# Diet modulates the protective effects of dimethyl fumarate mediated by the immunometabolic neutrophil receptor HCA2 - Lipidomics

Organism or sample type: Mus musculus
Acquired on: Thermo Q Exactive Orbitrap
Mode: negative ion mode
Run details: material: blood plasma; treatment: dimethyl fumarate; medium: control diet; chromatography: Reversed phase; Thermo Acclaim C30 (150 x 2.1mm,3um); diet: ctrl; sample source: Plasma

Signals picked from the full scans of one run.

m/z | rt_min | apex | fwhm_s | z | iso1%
1255.508 | 12.06 | 4.4e4 | 16 | - | -
804.615 | 12.06 | 4.3e4 | 10 | - | -
994.558 | 12.09 | 4.3e5 | 19 | 1 | 57
1072.574 | 12.09 | 3.2e5 | 19 | 1 | 60
1062.545 | 12.09 | 3.1e5 | 23 | 1 | 55
1140.562 | 12.09 | 2.3e5 | 14 | 1 | 57
1130.532 | 12.09 | 2.2e5 | 19 | 1 | 53
1198.521 | 12.09 | 1.6e5 | 19 | 1 | 50
1208.550 | 12.09 | 1.5e5 | 16 | 1 | 65
786.614 | 12.09 | 1.1e5 | 11 | 1 | 46
871.659 | 12.09 | 1.0e5 | 13 | 1 | 52
1276.539 | 12.09 | 9.9e4 | 13 | 1 | 62
1238.519 | 12.09 | 9.0e4 | 23 | - | -
740.608 | 12.09 | 8.0e4 | 11 | 1 | 60
780.567 | 12.09 | 7.3e4 | 19 | 1 | 74
1468.498 | 12.09 | 4.9e4 | 19 | - | -
1194.535 | 12.09 | 4.5e4 | 13 | - | -
1011.550 | 12.09 | 4.4e4 | 16 | - | -
1079.535 | 12.09 | 4.4e4 | 19 | - | -
1536.490 | 12.09 | 4.1e4 | 9 | - | -
985.533 | 12.09 | 4.0e4 | 13 | 1 | 94
1349.515 | 12.09 | 3.7e4 | 13 | - | -
1121.512 | 12.09 | 3.7e4 | 11 | - | -
1266.506 | 12.13 | 1.1e5 | 16 | 1 | 59
1334.494 | 12.13 | 8.1e4 | 16 | 1 | 63
1222.565 | 12.13 | 4.3e4 | 14 | - | -
1322.493 | 12.13 | 4.2e4 | 17 | - | -
918.548 | 12.13 | 4.1e4 | 13 | - | -
534.927 | 12.13 | 3.9e4 | 14 | - | -
940.549 | 12.13 | 3.9e4 | 19 | - | -
1147.519 | 12.13 | 3.5e4 | 11 | - | -
792.559 | 12.17 | 1.9e5 | 14 | 1 | 51
889.585 | 12.17 | 1.8e5 | 17 | 1 | 59
588.900 | 12.17 | 9.6e4 | 19 | - | -
772.634 | 12.17 | 8.4e4 | 12 | 1 | 55
656.888 | 12.17 | 6.8e4 | 14 | - | -
1171.534 | 12.17 | 6.0e4 | 22 | - | -
1306.505 | 12.17 | 5.8e4 | 23 | 1 | 55
855.661 | 12.17 | 5.3e4 | 23 | - | -
938.545 | 12.17 | 4.5e4 | 16 | - | -
916.543 | 12.17 | 4.5e4 | 16 | - | -
972.523 | 12.17 | 4.3e4 | 9 | - | -
730.544 | 12.17 | 4.2e4 | 9 | - | -
1470.470 | 12.17 | 4.0e4 | 13 | - | -
1374.495 | 12.17 | 4.0e4 | 12 | - | -
895.630 | 12.17 | 3.9e4 | 9 | - | -
768.559 | 12.20 | 6.3e5 | 15 | 1 | 50
768.521 | 12.20 | 1.7e5 | 15 | 1 | 42
836.546 | 12.20 | 1.2e5 | 9 | 1 | 49
520.912 | 12.20 | 1.1e5 | 16 | - | -
952.589 | 12.20 | 7.2e4 | 9 | 1 | 62
836.510 | 12.20 | 6.8e4 | 12 | - | -
904.538 | 12.20 | 6.5e4 | 9 | - | -
904.495 | 12.20 | 6.0e4 | 9 | - | -
602.916 | 12.20 | 5.4e4 | 12 | - | -
1794.121 | 12.20 | 4.5e4 | 9 | - | -
1726.128 | 12.20 | 4.2e4 | 9 | - | -
1088.565 | 12.20 | 3.8e4 | 9 | - | -
1280.523 | 12.20 | 3.7e4 | 19 | - | -
757.599 | 12.20 | 3.6e4 | 9 | - | -
1048.515 | 12.24 | 5.1e5 | 12 | 1 | 55
1116.502 | 12.24 | 3.2e5 | 12 | 1 | 53
1184.489 | 12.24 | 2.2e5 | 12 | 1 | 62
1252.474 | 12.24 | 1.4e5 | 9 | - | -
834.523 | 12.24 | 1.3e5 | 12 | - | -
902.511 | 12.24 | 1.0e5 | 12 | - | -
861.543 | 12.24 | 9.4e4 | 12 | - | -
970.499 | 12.24 | 8.8e4 | 12 | - | -
884.597 | 12.24 | 8.4e4 | 9 | 1 | 74
1020.577 | 12.24 | 5.1e4 | 9 | 1 | 75
890.633 | 12.24 | 3.9e4 | 9 | - | -
738.511 | 12.29 | 1.6e5 | 12 | - | -
956.678 | 12.29 | 1.2e5 | 12 | - | -
1002.608 | 12.29 | 4.9e4 | 10 | - | -
814.600 | 12.34 | 6.4e5 | 19 | 1 | 47
866.632 | 12.34 | 5.3e5 | 28 | 1 | 48
726.547 | 12.34 | 3.2e5 | 18 | - | -
1044.578 | 12.34 | 2.3e5 | 24 | - | -
1112.564 | 12.34 | 1.2e5 | 24 | 1 | 52
902.565 | 12.34 | 8.0e4 | 21 | - | -
861.597 | 12.34 | 7.0e4 | 32 | - | -
794.535 | 12.34 | 5.0e4 | 12 | - | -
780.594 | 12.40 | 4.3e5 | 18 | 1 | 50
293.176 | 12.40 | 3.6e5 | 39 | 1 | 24
834.571 | 12.40 | 2.9e5 | 16 | 1 | 53
325.185 | 12.40 | 2.8e5 | 16 | - | -
1522.903 | 12.40 | 2.7e5 | 12 | 1 | 84
835.526 | 12.40 | 2.1e5 | 19 | - | -
311.169 | 12.40 | 2.0e5 | 16 | - | -
1480.740 | 12.40 | 1.8e5 | 13 | 3 | 135
315.042 | 12.40 | 1.8e5 | 36 | - | -
764.529 | 12.40 | 1.8e5 | 12 | - | -
982.695 | 12.40 | 1.6e5 | 12 | - | -
808.507 | 12.40 | 1.5e5 | 16 | - | -
339.200 | 12.40 | 1.5e5 | 12 | - | -
838.644 | 12.40 | 1.4e5 | 12 | - | -
1481.744 | 12.40 | 1.3e5 | 13 | 3 | 167
1550.152 | 12.40 | 1.2e5 | 13 | 1 | 96
1984.175 | 12.40 | 1.2e5 | 17 | - | -
2268.482 | 12.40 | 1.2e5 | 13 | - | -
844.695 | 12.40 | 8.2e4 | 13 | - | -
1565.861 | 12.40 | 6.9e4 | 21 | - | -
885.553 | 12.40 | 6.9e4 | 18 | - | -
353.201 | 12.40 | 5.8e4 | 17 | - | -
2336.466 | 12.40 | 5.7e4 | 13 | - | -
948.493 | 12.40 | 5.6e4 | 13 | - | -
342.000 | 12.40 | 5.3e4 | 32 | - | -
300.006 | 12.40 | 4.9e4 | 25 | - | -
1514.885 | 12.46 | 6.7e5 | 13 | 2 | 165
908.603 | 12.46 | 5.4e5 | 21 | 1 | 58
1022.498 | 12.46 | 3.4e5 | 18 | 1 | 47
870.670 | 12.46 | 3.3e5 | 13 | 1 | 63
780.558 | 12.46 | 3.0e5 | 12 | 1 | 47
1617.370 | 12.46 | 3.0e5 | 13 | 1 | 63
2280.495 | 12.46 | 2.8e5 | 13 | 1 | 120
1582.875 | 12.46 | 2.7e5 | 13 | 2 | 186
824.665 | 12.46 | 2.5e5 | 13 | - | -
822.604 | 12.46 | 2.2e5 | 18 | 1 | 59
1562.898 | 12.46 | 1.9e5 | 18 | 1 | 83
1090.485 | 12.46 | 1.7e5 | 18 | 1 | 58
1902.653 | 12.46 | 1.6e5 | 13 | - | -
2348.484 | 12.46 | 1.6e5 | 13 | 1 | 114
848.584 | 12.46 | 1.5e5 | 12 | - | -
2319.516 | 12.46 | 1.4e5 | 13 | - | -
370.225 | 12.46 | 1.3e5 | 13 | - | -
1162.756 | 12.46 | 1.3e5 | 13 | 2 | 132
2276.499 | 12.46 | 1.2e5 | 13 | 1 | 147
370.476 | 12.46 | 1.2e5 | 13 | - | -
932.915 | 12.46 | 1.2e5 | 18 | 2 | 75
1218.202 | 12.46 | 1.2e5 | 13 | - | -
378.154 | 12.46 | 1.1e5 | 38 | - | -
1630.885 | 12.46 | 1.1e5 | 15 | 1 | 89
1915.187 | 12.46 | 1.1e5 | 17 | 1 | 124
1650.862 | 12.46 | 1.1e5 | 13 | 2 | 201
1950.188 | 12.46 | 1.0e5 | 9 | - | -
1481.145 | 12.46 | 9.5e4 | 13 | - | -
966.912 | 12.46 | 8.9e4 | 18 | - | -
870.553 | 12.46 | 8.7e4 | 43 | - | -
2485.452 | 12.46 | 8.5e4 | 12 | - | -
2344.489 | 12.46 | 8.3e4 | 15 | - | -
2418.469 | 12.46 | 8.2e4 | 15 | - | -
1544.868 | 12.46 | 8.0e4 | 15 | - | -
1510.371 | 12.46 | 7.8e4 | 13 | 2 | 147
2293.498 | 12.46 | 7.6e4 | 17 | - | -
311.202 | 12.46 | 7.2e4 | 26 | - | -
2018.168 | 12.46 | 7.2e4 | 13 | - | -
876.495 | 12.46 | 6.6e4 | 16 | - | -
1578.864 | 12.46 | 6.5e4 | 15 | - | -
970.552 | 12.46 | 6.0e4 | 18 | - | -
1588.171 | 12.46 | 6.0e4 | 22 | - | -
877.587 | 12.46 | 6.0e4 | 30 | - | -
1594.863 | 12.46 | 5.9e4 | 21 | - | -
864.927 | 12.46 | 5.8e4 | 16 | - | -
903.515 | 12.46 | 5.6e4 | 23 | - | -
1538.854 | 12.46 | 5.3e4 | 15 | 1 | 106
980.586 | 12.50 | 6.7e5 | 24 | 1 | 50
950.614 | 12.50 | 5.5e5 | 20 | 1 | 58
1048.574 | 12.50 | 4.5e5 | 24 | 1 | 52
1684.856 | 12.50 | 4.1e5 | 18 | 1 | 101
1464.899 | 12.50 | 3.9e5 | 14 | 1 | 78
976.591 | 12.50 | 3.1e5 | 24 | 1 | 56
1018.603 | 12.50 | 2.9e5 | 20 | 1 | 51
1116.561 | 12.50 | 2.5e5 | 24 | 1 | 55
1086.590 | 12.50 | 1.7e5 | 17 | 1 | 64
1752.845 | 12.50 | 1.1e5 | 18 | 1 | 99
1045.582 | 12.50 | 1.1e5 | 20 | 1 | 34
1685.358 | 12.50 | 1.1e5 | 13 | 1 | 62
898.922 | 12.50 | 9.2e4 | 18 | 2 | 87
1158.472 | 12.50 | 8.4e4 | 18 | 1 | 67
944.480 | 12.50 | 7.8e4 | 18 | - | -
1180.553 | 12.50 | 7.6e4 | 20 | - | -
1633.857 | 12.50 | 5.4e4 | 15 | - | -
1607.836 | 12.50 | 5.3e4 | 21 | - | -
1038.543 | 12.50 | 5.0e4 | 21 | - | -
1226.459 | 12.50 | 5.0e4 | 18 | - | -
1065.560 | 12.50 | 3.6e4 | 20 | - | -
702.547 | 12.55 | 1.7e5 | 27 | 1 | 39
1184.549 | 12.55 | 1.6e5 | 24 | 1 | 63
1154.579 | 12.55 | 1.1e5 | 20 | 1 | 69
1252.536 | 12.55 | 1.0e5 | 28 | 1 | 52
1062.592 | 12.55 | 4.2e4 | 18 | - | -
965.623 | 12.59 | 4.3e5 | 14 | 1 | 57
1033.611 | 12.59 | 3.1e5 | 14 | 1 | 53
1101.598 | 12.59 | 2.1e5 | 14 | 1 | 55
725.561 | 12.59 | 1.4e5 | 11 | - | -
1169.585 | 12.59 | 1.3e5 | 11 | - | -
520.912 | 12.59 | 6.7e4 | 14 | - | -
873.673 | 12.59 | 5.3e4 | 23 | - | -
769.625 | 12.63 | 6.7e5 | 18 | 1 | 67
892.647 | 12.63 | 4.5e5 | 18 | 1 | 58
1277.813 | 12.63 | 3.1e5 | 14 | 1 | 72
501.433 | 12.63 | 2.2e5 | 11 | - | -
1536.878 | 12.63 | 2.0e5 | 14 | 1 | 56
1496.885 | 12.63 | 1.8e5 | 14 | 1 | 86
1502.879 | 12.63 | 1.1e5 | 17 | - | -
822.572 | 12.63 | 9.9e4 | 14 | - | -
906.626 | 12.68 | 6.5e5 | 17 | 1 | 53
610.543 | 12.68 | 5.6e5 | 15 | - | -
878.603 | 12.68 | 4.8e5 | 14 | 1 | 47
1523.366 | 12.68 | 4.4e5 | 12 | 1 | 50
